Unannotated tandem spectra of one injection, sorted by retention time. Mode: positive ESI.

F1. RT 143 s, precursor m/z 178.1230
{"MZ": [178.1242, 167.0616, 154.9479, 152.9615, 149.0614, 149.0209, 146.1226, 136.9289, 121.0579, 120.0839, 120.0525, 119.0889, 119.0497, 75.0274], "i": [100, 11, 7, 7, 11, 11, 8, 7, 7, 7, 7, 9, 20, 6]}

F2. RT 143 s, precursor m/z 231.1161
{"MZ": [231.1130, 215.0934, 214.0855, 214.0527, 213.1137, 195.1073, 188.0697, 170.0892, 168.0840, 159.1000, 158.0967, 143.0728, 131.0689, 130.0666], "i": [100, 6, 65, 8, 9, 7, 18, 10, 21, 19, 90, 23, 14, 9]}

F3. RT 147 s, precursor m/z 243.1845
{"MZ": [243.1836, 207.1370, 201.0226, 181.0869, 165.1303, 153.0343, 136.9309, 125.0601, 124.1202, 123.1176, 121.1022, 103.0984, 102.0925, 81.0710], "i": [100, 10, 10, 8, 8, 9, 10, 10, 9, 31, 9, 10, 35, 26]}

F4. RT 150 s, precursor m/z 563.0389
{"MZ": [419.1460, 313.0224, 312.0382, 311.0269, 309.1404, 295.0123, 294.0158, 293.0142, 290.0767, 287.0796, 271.0302, 158.0149, 156.0130, 134.0391], "i": [6, 5, 7, 7, 5, 6, 15, 100, 6, 5, 11, 8, 7, 6]}

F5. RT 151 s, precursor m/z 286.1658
{"MZ": [269.1567, 268.1514, 265.1555, 241.1620, 240.1675, 213.1129, 193.0923, 173.0610, 172.0615, 167.0775, 159.0608, 156.0397, 128.0741, 121.0636], "i": [7, 7, 6, 10, 17, 10, 8, 23, 100, 7, 7, 6, 9, 7]}

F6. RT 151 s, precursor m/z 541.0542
{"MZ": [484.0176, 420.9400, 363.0135, 362.0468, 290.9549, 283.1515, 283.1259, 279.1385, 272.0298, 271.0342, 265.1400, 158.0062, 156.0134, 108.0426], "i": [8, 10, 8, 7, 8, 16, 7, 7, 12, 100, 10, 14, 62, 10]}

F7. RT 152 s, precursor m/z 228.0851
{"MZ": [228.0850, 209.0710, 200.0875, 199.0875, 183.0835, 182.0799, 181.0771, 180.0699, 177.1261, 172.1332, 155.0645, 154.0662, 140.9198, 114.9487], "i": [30, 24, 12, 100, 2, 5, 75, 3, 3, 5, 3, 17, 2, 2]}

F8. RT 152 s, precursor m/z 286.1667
{"MZ": [286.1628, 267.1660, 242.1228, 231.1111, 219.0576, 213.9433, 213.1201, 172.0592, 171.9976, 156.1365, 147.0835, 147.0294, 100.0791, 99.0440], "i": [23, 15, 11, 10, 12, 14, 11, 100, 11, 17, 12, 11, 12, 12]}

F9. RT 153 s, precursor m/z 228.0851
{"MZ": [228.0845, 210.0714, 209.0727, 200.0889, 199.0874, 182.0809, 181.0768, 176.9933, 172.1282, 168.9823, 155.0644, 154.0658, 136.1142, 111.0829], "i": [15, 5, 14, 14, 100, 14, 96, 3, 4, 3, 5, 11, 3, 3]}

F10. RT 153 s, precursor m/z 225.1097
{"MZ": [225.1107, 220.1223, 209.0700, 207.1528, 199.0874, 196.0971, 182.0711, 181.0762, 180.0658, 170.0582, 159.9788, 155.0570, 147.0481, 139.1128], "i": [29, 15, 12, 33, 100, 18, 17, 56, 12, 12, 13, 18, 15, 12]}

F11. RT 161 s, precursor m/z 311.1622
{"MZ": [311.1600, 309.1777, 309.1492, 307.8334, 294.1694, 293.1017, 264.9680, 231.0504, 173.0989, 167.1204, 164.1161, 141.0659, 129.0926, 127.0756], "i": [100, 14, 9, 4, 4, 4, 4, 6, 4, 3, 4, 12, 4, 4]}

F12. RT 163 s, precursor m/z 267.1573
{"MZ": [267.1560, 265.1529, 225.0422, 220.1383, 201.0642, 194.0619, 190.1252, 147.1268, 136.0400, 133.0664, 131.0898, 107.0880, 101.0597, 101.0230], "i": [100, 4, 4, 5, 4, 4, 3, 3, 5, 5, 4, 6, 3, 4]}

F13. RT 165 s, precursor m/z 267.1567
{"MZ": [267.1577, 250.1175, 249.1469, 249.1129, 248.1972, 245.0805, 207.1003, 206.0928, 204.0833, 186.0708, 173.0689, 159.0781, 146.0787, 144.0562], "i": [66, 18, 9, 100, 7, 9, 7, 8, 11, 7, 9, 17, 10, 7]}

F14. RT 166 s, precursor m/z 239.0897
{"MZ": [239.0913, 235.0819, 223.0070, 221.1265, 214.9258, 210.0512, 206.1153, 200.2482, 199.0631, 181.0608, 174.0447, 169.0610, 166.1471, 157.1053], "i": [100, 16, 6, 7, 6, 8, 10, 6, 17, 7, 9, 7, 7, 7]}

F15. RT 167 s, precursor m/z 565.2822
{"MZ": [565.2867, 555.5988, 519.1596, 424.4078, 402.0434, 339.1752, 323.1387, 322.1284, 292.1736, 267.1613, 244.0958, 193.1207, 191.0781, 178.0940], "i": [100, 9, 9, 8, 10, 9, 15, 10, 8, 8, 9, 7, 11, 9]}

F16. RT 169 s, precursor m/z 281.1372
{"MZ": [281.1365, 279.1173, 279.0710, 263.1304, 237.0549, 220.0783, 219.0095, 214.9916, 204.0966, 167.1097, 123.0447, 99.0371, 89.0602, 80.0264], "i": [100, 9, 11, 15, 10, 8, 9, 11, 11, 8, 7, 10, 8, 9]}

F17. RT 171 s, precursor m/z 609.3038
{"MZ": [609.3100, 607.2384, 595.3039, 589.3412, 538.1581, 503.1120, 461.0834, 418.0942, 379.1059, 337.9851, 309.1274, 161.0512, 132.0854, 118.0925], "i": [100, 14, 10, 8, 8, 8, 8, 8, 9, 7, 7, 8, 8, 9]}

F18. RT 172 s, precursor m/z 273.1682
{"MZ": [273.1682, 256.0291, 240.8930, 193.0533, 176.9803, 169.0865, 157.9521, 157.0443, 144.8113, 135.0790, 134.0998, 132.0543, 107.0685, 95.0939], "i": [100, 9, 14, 8, 7, 14, 10, 7, 9, 9, 5, 9, 9, 12]}

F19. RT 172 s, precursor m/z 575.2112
{"MZ": [575.2123, 536.3399, 489.9608, 474.3542, 416.4633, 399.1757, 356.1290, 326.0071, 308.1488, 307.1603, 253.1344, 249.1105, 243.0971, 152.1160], "i": [100, 5, 6, 6, 7, 5, 5, 5, 6, 5, 5, 7, 5, 5]}

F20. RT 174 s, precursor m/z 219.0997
{"MZ": [219.1008, 212.9865, 211.0287, 206.0433, 204.0952, 196.9545, 194.9675, 189.0879, 185.0504, 163.1119, 159.0771, 151.0065, 147.0856, 137.0987], "i": [100, 4, 9, 5, 5, 5, 4, 4, 5, 4, 5, 8, 7, 5]}

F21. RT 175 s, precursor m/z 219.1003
{"MZ": [219.1005, 211.0284, 207.0740, 190.0940, 190.0757, 187.0287, 186.2228, 173.0925, 165.0579, 164.0559, 163.0435, 160.9916, 148.0676, 101.0224], "i": [100, 8, 7, 9, 6, 11, 9, 5, 8, 7, 9, 6, 7, 7]}

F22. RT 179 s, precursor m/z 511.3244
{"MZ": [509.1840, 508.3115, 457.3263, 386.1076, 332.1560, 268.1588, 267.1578, 243.9764, 182.0439, 181.0536, 153.0529, 151.0377, 131.0884, 126.0638], "i": [3, 2, 2, 2, 2, 16, 100, 3, 2, 13, 2, 4, 3, 3]}

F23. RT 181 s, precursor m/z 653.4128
{"MZ": [653.4111, 637.4114, 636.3879, 635.3852, 509.0478, 444.1676, 374.1592, 319.1004, 265.1839, 238.0830, 177.1175, 133.0858, 131.0732, 89.0607], "i": [78, 21, 21, 100, 15, 15, 13, 17, 15, 13, 28, 100, 19, 41]}

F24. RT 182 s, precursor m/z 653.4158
{"MZ": [653.4146, 651.4315, 636.3862, 635.3915, 482.1559, 371.1942, 365.0099, 357.1514, 354.9778, 215.0593, 177.1138, 133.0854, 90.0629, 89.0620], "i": [94, 19, 23, 86, 19, 21, 19, 19, 21, 20, 17, 19, 40, 100]}

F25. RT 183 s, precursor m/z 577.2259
{"MZ": [577.2261, 523.0396, 494.0999, 470.5770, 445.1891, 440.0717, 425.2021, 405.0815, 399.0935, 387.0201, 335.0460, 324.2014, 309.1642, 188.0820], "i": [100, 6, 7, 7, 9, 8, 6, 6, 6, 9, 6, 6, 9, 6]}

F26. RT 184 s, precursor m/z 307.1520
{"MZ": [307.1537, 297.0380, 260.0220, 243.0668, 193.0010, 190.1263, 186.0917, 171.0137, 161.0514, 125.0636, 125.0267, 125.0013, 123.1375, 98.0963], "i": [100, 10, 9, 10, 17, 11, 11, 10, 10, 18, 11, 10, 10, 10]}

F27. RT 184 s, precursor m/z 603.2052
{"MZ": [603.2053, 601.3101, 600.3630, 588.3151, 557.1757, 521.1176, 453.0916, 361.1024, 330.1874, 293.1421, 265.1032, 243.1145, 217.0551, 197.0793], "i": [100, 11, 12, 11, 11, 12, 11, 13, 13, 11, 15, 10, 13, 15]}

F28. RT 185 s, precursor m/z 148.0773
{"MZ": [148.0773, 139.1132, 133.0547, 130.0667, 124.0170, 121.0749, 120.0813, 105.0760, 103.0379], "i": [100, 12, 6, 16, 12, 6, 6, 10, 6]}

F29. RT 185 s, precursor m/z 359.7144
{"MZ": [358.1915, 349.2247, 282.1653, 275.0564, 264.1504, 210.1149, 177.1056, 163.0067, 155.0972, 149.0687, 133.0865, 126.0891, 113.9712, 89.0603], "i": [69, 80, 48, 84, 57, 87, 53, 75, 57, 51, 75, 53, 53, 100]}

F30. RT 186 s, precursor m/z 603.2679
{"MZ": [419.1606, 417.1744, 416.1670, 415.1632, 415.0687, 414.1943, 397.1530, 263.0805, 246.0763, 245.0711, 228.0647, 227.0587, 209.0500, 181.0508], "i": [2, 3, 20, 100, 2, 2, 2, 32, 8, 41, 5, 21, 8, 2]}

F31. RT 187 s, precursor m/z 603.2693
{"MZ": [433.1751, 417.1724, 416.1678, 415.1656, 415.1157, 281.0925, 264.0858, 263.0803, 246.0749, 245.0708, 228.0659, 227.0600, 210.0570, 209.0491], "i": [3, 7, 18, 100, 4, 2, 3, 35, 5, 30, 2, 21, 2, 6]}

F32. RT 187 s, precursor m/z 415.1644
{"MZ": [415.1646, 281.0928, 264.0891, 263.0807, 246.0813, 245.0696, 227.0605, 215.0606, 209.0483, 201.0466, 197.0502, 189.0423, 171.0343, 153.0239], "i": [99, 7, 12, 100, 10, 88, 60, 5, 27, 5, 4, 6, 4, 5]}

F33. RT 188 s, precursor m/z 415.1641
{"MZ": [415.1654, 413.2582, 413.2111, 321.1194, 288.1278, 264.0847, 263.0803, 245.0688, 227.0615, 213.7676, 209.0504, 199.0619, 188.0242, 153.0262], "i": [100, 7, 5, 3, 4, 3, 38, 45, 31, 4, 14, 4, 3, 5]}

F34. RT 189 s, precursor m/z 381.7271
{"MZ": [374.2255, 340.2113, 327.0935, 318.7079, 245.0692, 177.1112, 166.0900, 163.0314, 152.0628, 144.0766, 133.0803, 124.0819, 89.0617, 87.0446], "i": [26, 26, 30, 27, 29, 35, 64, 33, 36, 25, 45, 31, 100, 54]}

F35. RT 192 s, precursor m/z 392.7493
{"MZ": [267.1812, 221.1407, 199.1271, 188.1041, 177.1134, 167.0736, 155.1000, 151.0399, 134.0908, 134.0434, 133.0842, 120.0772, 102.0693, 89.0610], "i": [13, 28, 30, 12, 43, 12, 16, 14, 20, 15, 75, 12, 20, 100]}

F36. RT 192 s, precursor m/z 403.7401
{"MZ": [393.2259, 386.2071, 384.2352, 254.1369, 243.1542, 221.1325, 210.1149, 188.1014, 177.1140, 166.0893, 155.0960, 144.0750, 133.0857, 89.0598], "i": [24, 15, 19, 20, 22, 16, 19, 38, 25, 29, 22, 21, 100, 59]}

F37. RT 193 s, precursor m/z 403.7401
{"MZ": [395.7344, 395.2270, 276.1546, 254.1412, 232.1286, 221.1438, 210.1200, 188.1049, 177.1172, 175.0939, 144.0761, 133.0867, 124.0791, 89.0620], "i": [46, 48, 36, 26, 34, 23, 28, 37, 41, 23, 45, 100, 25, 74]}

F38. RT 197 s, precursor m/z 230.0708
{"MZ": [230.0711, 225.0661, 215.0238, 212.1034, 207.0571, 197.0133, 181.0391, 179.0042, 163.0286, 160.9926, 150.0625, 149.0603, 145.0199, 105.0347], "i": [100, 8, 29, 8, 6, 30, 7, 20, 12, 10, 16, 19, 6, 52]}

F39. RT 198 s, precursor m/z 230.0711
{"MZ": [230.0704, 215.0243, 212.0987, 207.0534, 197.0128, 181.0353, 179.0036, 163.0279, 160.9911, 150.0632, 149.0609, 145.0184, 106.0382, 105.0336], "i": [100, 27, 5, 12, 40, 4, 24, 10, 14, 24, 23, 5, 10, 79]}

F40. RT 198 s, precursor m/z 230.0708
{"MZ": [230.0697, 225.0643, 215.0225, 212.0973, 207.0536, 197.0131, 179.0019, 163.0287, 160.9912, 150.0632, 149.0596, 145.0194, 106.0360, 105.0339], "i": [100, 9, 19, 6, 7, 18, 18, 10, 9, 24, 14, 7, 10, 61]}

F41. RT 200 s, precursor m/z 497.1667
{"MZ": [459.1316, 313.0880, 303.0326, 298.1559, 298.1322, 297.1529, 289.1390, 267.0616, 197.0171, 185.0806, 169.0525, 153.0527, 152.0467, 151.0399], "i": [16, 36, 11, 10, 15, 9, 16, 9, 19, 32, 19, 15, 13, 100]}

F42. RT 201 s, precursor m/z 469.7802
{"MZ": [467.2317, 462.2663, 461.7719, 461.2694, 265.1717, 232.1323, 221.1387, 210.1159, 188.1032, 177.1127, 166.0930, 133.0858, 89.0595, 87.0465], "i": [35, 27, 55, 100, 37, 38, 30, 36, 43, 77, 49, 79, 87, 34]}

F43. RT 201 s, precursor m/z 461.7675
{"MZ": [251.1597, 221.1413, 199.1257, 188.1044, 177.1111, 166.0941, 155.1014, 144.0775, 134.0896, 133.0856, 124.0838, 89.0610, 81.0383, 80.0544], "i": [20, 36, 41, 35, 59, 21, 14, 18, 26, 100, 15, 62, 14, 18]}

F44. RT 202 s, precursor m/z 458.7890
{"MZ": [269.1920, 265.1680, 251.1621, 249.1492, 247.0837, 233.0803, 232.0774, 221.1428, 177.1112, 177.0765, 166.0907, 155.0991, 133.0856, 89.0595], "i": [14, 27, 18, 17, 12, 12, 14, 12, 50, 17, 16, 39, 100, 71]}

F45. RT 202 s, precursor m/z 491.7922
{"MZ": [491.7913, 483.7897, 483.2836, 472.2843, 415.0800, 232.1317, 221.1408, 210.1142, 188.1040, 177.1107, 166.0899, 144.0804, 133.0869, 89.0616], "i": [48, 19, 30, 22, 17, 39, 30, 30, 36, 17, 20, 33, 100, 36]}

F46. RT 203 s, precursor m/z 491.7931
{"MZ": [483.7816, 483.2825, 481.3073, 472.8035, 298.1742, 254.1432, 232.1286, 221.1369, 210.1178, 188.1019, 177.1107, 166.0940, 133.0855, 89.0592], "i": [64, 100, 32, 35, 24, 25, 41, 25, 29, 35, 35, 27, 96, 75]}

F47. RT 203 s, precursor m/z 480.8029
{"MZ": [478.3277, 478.2655, 472.2882, 265.1629, 210.1213, 197.0117, 177.1120, 166.0941, 155.0961, 144.0769, 133.0869, 111.0776, 89.0616, 87.0461], "i": [12, 14, 16, 19, 16, 14, 58, 15, 25, 32, 100, 17, 81, 37]}

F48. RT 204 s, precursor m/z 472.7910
{"MZ": [455.2484, 380.1941, 221.1653, 221.1417, 207.1239, 199.1270, 179.0009, 177.1115, 155.1006, 146.0975, 133.0849, 102.0664, 89.0613, 80.0590], "i": [12, 11, 10, 12, 9, 14, 9, 29, 12, 16, 100, 9, 54, 10]}

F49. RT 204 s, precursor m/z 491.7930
{"MZ": [483.2801, 480.8079, 472.2867, 276.1562, 265.1682, 254.1409, 232.1298, 210.1243, 188.1061, 177.1092, 155.1007, 144.0751, 133.0868, 89.0606], "i": [81, 42, 33, 27, 28, 24, 25, 28, 41, 37, 21, 26, 100, 59]}

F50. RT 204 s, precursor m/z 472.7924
{"MZ": [375.3279, 374.1201, 327.2038, 313.2231, 261.1099, 243.1585, 223.1504, 200.1256, 177.1126, 176.1274, 165.0859, 133.0874, 89.0615, 87.0427], "i": [16, 14, 16, 12, 12, 14, 12, 12, 30, 16, 13, 100, 61, 16]}

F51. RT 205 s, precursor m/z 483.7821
{"MZ": [453.7029, 434.0021, 320.1793, 243.1576, 221.1415, 210.1212, 188.1034, 177.1069, 166.1023, 139.0763, 138.0912, 133.0843, 124.0801, 89.0604], "i": [14, 15, 19, 20, 27, 21, 17, 20, 20, 19, 14, 33, 19, 100]}

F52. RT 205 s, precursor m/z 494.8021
{"MZ": [353.2185, 283.1671, 243.1521, 221.1410, 188.1043, 177.1148, 155.1015, 146.1037, 134.0894, 133.0884, 124.0825, 102.0692, 89.0597, 80.0548], "i": [9, 9, 12, 13, 13, 46, 15, 10, 21, 100, 30, 25, 68, 21]}

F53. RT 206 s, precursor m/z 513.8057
{"MZ": [513.8068, 505.7961, 505.2965, 503.3200, 298.1645, 254.1425, 232.1300, 221.1391, 210.1160, 177.1162, 166.0976, 144.0768, 133.0853, 89.0602], "i": [36, 38, 30, 20, 17, 22, 20, 30, 33, 31, 20, 24, 100, 38]}

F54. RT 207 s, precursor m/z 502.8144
{"MZ": [353.2202, 254.1392, 243.1524, 221.1396, 210.1178, 199.1253, 188.1103, 177.1121, 166.0906, 147.0338, 144.0728, 134.0894, 133.0863, 89.0608], "i": [12, 15, 14, 24, 15, 32, 18, 28, 25, 11, 16, 18, 67, 100]}

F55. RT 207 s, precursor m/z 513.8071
{"MZ": [513.8056, 511.1915, 505.7962, 505.2997, 353.2344, 277.0980, 232.1302, 221.1371, 210.1165, 199.1238, 188.1093, 177.1115, 133.0862, 89.0616], "i": [64, 31, 38, 44, 22, 22, 54, 37, 22, 37, 43, 84, 67, 100]}

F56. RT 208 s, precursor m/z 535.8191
{"MZ": [535.8204, 527.8102, 527.3068, 524.8328, 295.6907, 276.1576, 254.1501, 232.1347, 221.1379, 188.1045, 177.1135, 133.0853, 90.0648, 89.0608], "i": [47, 35, 89, 29, 22, 23, 23, 34, 30, 23, 37, 64, 21, 100]}

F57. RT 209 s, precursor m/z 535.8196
{"MZ": [535.8177, 527.8060, 527.3082, 524.8214, 517.3150, 516.3117, 339.7004, 291.1491, 269.0806, 232.1333, 175.0963, 133.0854, 89.0602, 87.0468], "i": [32, 26, 48, 16, 17, 25, 17, 17, 17, 35, 16, 78, 100, 26]}

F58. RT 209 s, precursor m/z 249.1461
{"MZ": [249.1468, 247.1697, 245.0348, 225.9429, 218.0854, 211.9478, 183.0112, 182.0259, 181.1105, 173.0482, 163.1932, 162.8331, 129.0529, 105.0702], "i": [100, 8, 7, 12, 8, 8, 11, 11, 12, 14, 8, 9, 29, 8]}

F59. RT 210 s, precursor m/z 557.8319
{"MZ": [557.8378, 555.3577, 549.8252, 549.3230, 547.3464, 546.8379, 539.3419, 232.1331, 221.1406, 177.1119, 144.0794, 133.0845, 131.0744, 89.0602], "i": [84, 43, 65, 73, 44, 40, 35, 35, 30, 46, 35, 100, 52, 84]}

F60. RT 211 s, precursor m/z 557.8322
{"MZ": [557.8290, 549.8228, 549.3226, 547.3458, 538.3300, 464.1370, 419.2252, 298.1672, 254.1444, 177.1126, 133.0848, 117.0899, 95.0515, 89.0595], "i": [68, 62, 54, 59, 45, 38, 34, 34, 58, 40, 41, 50, 43, 100]}

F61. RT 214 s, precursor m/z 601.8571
{"MZ": [601.8628, 593.3436, 591.3781, 485.2049, 404.6874, 295.6923, 265.1665, 254.1398, 243.1504, 232.1290, 177.1114, 154.0221, 133.0846, 89.0598], "i": [100, 32, 39, 17, 22, 20, 21, 32, 22, 25, 31, 19, 50, 66]}

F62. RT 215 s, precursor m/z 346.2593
{"MZ": [346.2580, 303.1258, 301.1154, 293.2059, 283.1071, 282.1769, 278.0798, 257.1291, 232.1629, 202.0077, 174.1452, 158.0708, 139.1091, 81.0704], "i": [100, 23, 10, 15, 11, 10, 11, 23, 15, 10, 9, 11, 11, 10]}

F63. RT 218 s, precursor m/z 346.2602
{"MZ": [346.2583, 328.2357, 327.2161, 275.0729, 257.1323, 233.1560, 232.1562, 216.0894, 214.1421, 211.1331, 173.1149, 160.1349, 139.1135, 131.0900], "i": [100, 3, 7, 4, 5, 6, 5, 3, 5, 6, 14, 13, 5, 4]}

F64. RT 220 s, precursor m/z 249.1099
{"MZ": [249.1095, 241.9624, 227.0293, 221.0679, 203.1413, 160.9258, 156.9872, 156.0671, 126.9627, 120.0807], "i": [100, 7, 5, 6, 7, 6, 6, 11, 6, 7]}

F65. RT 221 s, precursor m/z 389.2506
{"MZ": [389.2495, 387.1756, 371.1559, 357.1045, 355.9708, 311.1551, 306.8594, 237.1159, 209.1339, 201.0825, 193.0325, 189.1181, 161.1364, 133.1062], "i": [100, 6, 5, 6, 6, 9, 5, 8, 7, 7, 6, 5, 6, 7]}

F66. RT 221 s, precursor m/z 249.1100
{"MZ": [249.1096, 242.8909, 218.0950, 203.8829, 189.0926, 167.0702, 162.9963, 161.0977, 155.9735, 152.1088, 131.0393, 115.0133, 107.0479, 95.0876], "i": [100, 5, 7, 6, 7, 7, 10, 9, 7, 7, 5, 9, 9, 9]}

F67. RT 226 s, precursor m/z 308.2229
{"MZ": [308.2243, 306.1649, 292.2273, 291.2069, 290.2132, 290.1794, 262.2139, 221.1198, 208.1308, 197.1404, 192.1351, 161.0671, 136.0805, 102.9999], "i": [100, 9, 10, 10, 17, 7, 7, 7, 7, 7, 10, 8, 7, 8]}

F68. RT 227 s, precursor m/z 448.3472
{"MZ": [432.3344, 431.3350, 431.2278, 430.3296, 429.2007, 429.0937, 427.7581, 372.6856, 367.1270, 275.1047, 227.1464, 227.1218, 213.1625, 128.0688], "i": [10, 35, 7, 100, 7, 8, 6, 8, 6, 6, 7, 9, 7, 8]}

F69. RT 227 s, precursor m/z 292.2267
{"MZ": [292.2289, 274.2199, 270.0308, 255.1541, 254.1163, 246.2117, 216.1274, 209.1220, 200.0679, 190.1559, 167.1295, 101.0584, 97.0490, 93.0184], "i": [100, 12, 6, 5, 5, 7, 5, 7, 6, 5, 7, 5, 6, 6]}

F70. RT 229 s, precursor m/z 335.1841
{"MZ": [335.1816, 333.1663, 333.0900, 327.1776, 319.2264, 300.1072, 294.8230, 238.0792, 205.0647, 169.0883, 153.1082, 147.0455, 123.0441, 110.0665], "i": [100, 12, 13, 8, 10, 7, 7, 7, 6, 7, 7, 7, 6, 10]}

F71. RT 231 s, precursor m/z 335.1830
{"MZ": [335.1827, 333.1693, 322.6614, 319.2468, 315.1964, 298.1490, 286.1683, 283.0906, 177.1391, 167.0285, 165.1028, 161.0956, 149.0976, 84.9581], "i": [100, 7, 6, 7, 5, 7, 5, 7, 5, 7, 5, 5, 5, 5]}

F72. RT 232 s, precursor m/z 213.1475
{"MZ": [213.1456, 211.0747, 196.1328, 194.1605, 166.0488, 150.0681, 143.0357, 135.1148, 77.0414], "i": [100, 7, 6, 8, 8, 9, 5, 10, 11]}

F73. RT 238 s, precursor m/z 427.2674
{"MZ": [427.2675, 425.2678, 425.1802, 425.1377, 392.2177, 270.1502, 249.1496, 239.1632, 225.1244, 225.0048, 211.1449, 165.0572, 147.1001, 144.0802], "i": [100, 13, 9, 9, 13, 12, 9, 9, 11, 9, 12, 12, 9, 9]}

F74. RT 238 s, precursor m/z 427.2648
{"MZ": [427.2689, 398.1901, 371.0223, 361.9382, 356.1839, 330.8442, 301.1805, 299.1831, 285.0417, 273.1538, 245.1791, 233.0610, 197.0156, 126.0938], "i": [100, 10, 10, 12, 10, 11, 11, 9, 10, 9, 9, 10, 10, 19]}

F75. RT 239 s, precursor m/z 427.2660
{"MZ": [427.2683, 425.2535, 424.7654, 408.1805, 391.2784, 361.2031, 335.1342, 307.2340, 294.1263, 175.0300, 159.0806, 148.1004, 119.0884, 111.0846], "i": [100, 7, 6, 8, 6, 7, 9, 6, 7, 5, 5, 5, 12, 5]}

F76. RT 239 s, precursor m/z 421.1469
{"MZ": [421.1476, 419.2428, 405.3273, 384.0813, 290.2160, 287.9518, 277.2143, 269.1746, 251.1683, 249.9380, 229.1543, 182.0722, 161.0600, 126.0891], "i": [100, 15, 10, 10, 12, 10, 11, 10, 10, 10, 10, 12, 11, 12]}

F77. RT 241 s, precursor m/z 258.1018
{"MZ": [258.1028, 229.0411, 223.1359, 215.0298, 197.0121, 179.0096, 164.0779, 163.0741, 151.0302, 147.0800, 131.0072, 119.9857, 118.0947, 105.0346], "i": [91, 15, 14, 20, 47, 21, 58, 100, 14, 14, 12, 16, 22, 90]}

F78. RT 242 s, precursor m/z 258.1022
{"MZ": [258.1038, 240.1395, 234.0375, 215.0243, 209.0725, 197.0137, 172.8842, 164.0800, 163.0759, 160.9807, 136.0735, 121.0937, 118.0723, 105.0344], "i": [96, 23, 11, 41, 15, 35, 10, 45, 100, 10, 12, 11, 9, 96]}

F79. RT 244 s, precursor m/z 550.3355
{"MZ": [550.3423, 548.3788, 547.3406, 442.2942, 435.3047, 388.2848, 331.0556, 300.1852, 299.1775, 295.0846, 261.1098, 215.0254, 162.0787, 95.0515], "i": [100, 17, 15, 12, 12, 48, 14, 31, 38, 18, 11, 12, 12, 12]}

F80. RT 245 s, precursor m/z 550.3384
{"MZ": [550.3405, 532.3305, 515.1934, 424.2625, 389.2868, 388.2827, 333.0559, 331.0627, 313.0950, 300.1824, 299.1732, 295.0859, 179.0036, 162.0783], "i": [100, 12, 13, 12, 10, 31, 15, 32, 10, 40, 30, 15, 13, 11]}

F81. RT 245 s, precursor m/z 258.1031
{"MZ": [258.1048, 240.1292, 215.0254, 211.0295, 198.0127, 197.0822, 197.0117, 179.0029, 164.0805, 163.0771, 160.9956, 117.0938, 106.0378, 105.0369], "i": [75, 38, 100, 24, 29, 28, 57, 45, 52, 74, 23, 38, 33, 78]}

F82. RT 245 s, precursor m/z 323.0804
{"MZ": [323.0800, 314.0953, 313.0922, 304.1855, 291.1369, 288.8030, 233.0326, 216.0247, 215.0257, 197.0118, 179.0007, 160.9929, 153.0954, 153.0532], "i": [100, 13, 25, 11, 10, 12, 11, 15, 71, 83, 45, 34, 10, 9]}

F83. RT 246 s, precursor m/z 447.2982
{"MZ": [447.2942, 445.2704, 445.2284, 429.3263, 428.3125, 427.2445, 333.2043, 313.0973, 278.1284, 261.1093, 227.1279, 208.0821, 197.0102, 179.0025], "i": [100, 6, 5, 6, 12, 8, 5, 4, 5, 8, 6, 5, 11, 5]}

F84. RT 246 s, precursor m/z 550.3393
{"MZ": [550.3405, 515.2027, 425.2663, 424.2615, 388.2846, 331.0668, 313.0931, 301.1882, 300.1841, 299.1751, 295.0857, 261.1086, 179.0024, 162.0758], "i": [100, 30, 19, 17, 33, 39, 26, 15, 89, 72, 33, 14, 20, 19]}

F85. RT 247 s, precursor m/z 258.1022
{"MZ": [258.1036, 242.1522, 240.1299, 206.0883, 197.0841, 193.1433, 173.0459, 164.0820, 163.0769, 160.9906, 117.0905, 106.0369, 105.0316, 91.0548], "i": [100, 11, 12, 20, 34, 14, 9, 15, 71, 28, 30, 13, 18, 10]}

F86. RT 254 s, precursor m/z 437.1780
{"MZ": [437.1821, 435.2719, 435.2423, 435.1632, 401.3185, 400.2617, 377.1501, 295.1686, 293.1959, 269.1793, 235.1352, 202.1124, 163.1457, 121.0722], "i": [100, 38, 39, 43, 8, 9, 15, 10, 11, 13, 19, 8, 9, 8]}

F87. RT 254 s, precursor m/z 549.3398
{"MZ": [549.3398, 547.3515, 533.3094, 518.7065, 425.2688, 424.2627, 422.2457, 388.2966, 301.1895, 300.1844, 299.1777, 271.1430, 162.0759, 131.0928], "i": [94, 31, 23, 11, 16, 13, 12, 19, 15, 100, 64, 17, 12, 11]}

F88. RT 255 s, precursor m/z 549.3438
{"MZ": [549.3473, 547.3649, 547.3235, 533.3209, 437.2782, 426.2770, 425.2705, 388.2852, 301.1891, 300.1816, 299.1758, 285.1630, 241.1725, 225.1364], "i": [100, 19, 10, 10, 9, 7, 17, 22, 13, 83, 64, 13, 16, 8]}

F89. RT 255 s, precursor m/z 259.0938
{"MZ": [259.0948, 255.0969, 254.9562, 227.0376, 204.1001, 198.1199, 194.9880, 165.0871, 145.0628, 138.9908, 131.8661, 130.8927, 95.0851, 84.9596], "i": [100, 5, 5, 6, 5, 8, 5, 7, 6, 7, 7, 5, 5, 4]}

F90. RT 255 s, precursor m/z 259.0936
{"MZ": [259.0932, 257.2739, 243.1286, 237.1059, 227.1273, 225.0329, 203.0677, 203.0357, 175.1455, 160.1149, 157.1033, 137.1358, 107.0832, 95.0879], "i": [100, 4, 3, 3, 4, 3, 3, 4, 2, 3, 3, 3, 3, 2]}

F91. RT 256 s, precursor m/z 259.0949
{"MZ": [259.0954, 255.1453, 251.1081, 227.0596, 196.1422, 194.0621, 140.9944], "i": [100, 10, 6, 7, 7, 6, 8]}

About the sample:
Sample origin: Homo sapiens
MS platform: maXis impact HD
Preparation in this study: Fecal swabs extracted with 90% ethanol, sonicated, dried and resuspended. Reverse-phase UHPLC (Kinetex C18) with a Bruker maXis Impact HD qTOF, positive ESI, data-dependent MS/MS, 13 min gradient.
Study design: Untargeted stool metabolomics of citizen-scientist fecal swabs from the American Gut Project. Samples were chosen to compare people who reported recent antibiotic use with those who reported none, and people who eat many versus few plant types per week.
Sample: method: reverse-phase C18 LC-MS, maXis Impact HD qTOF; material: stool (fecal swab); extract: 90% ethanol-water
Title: American Gut Phase 1 - Metabolomics
Accession: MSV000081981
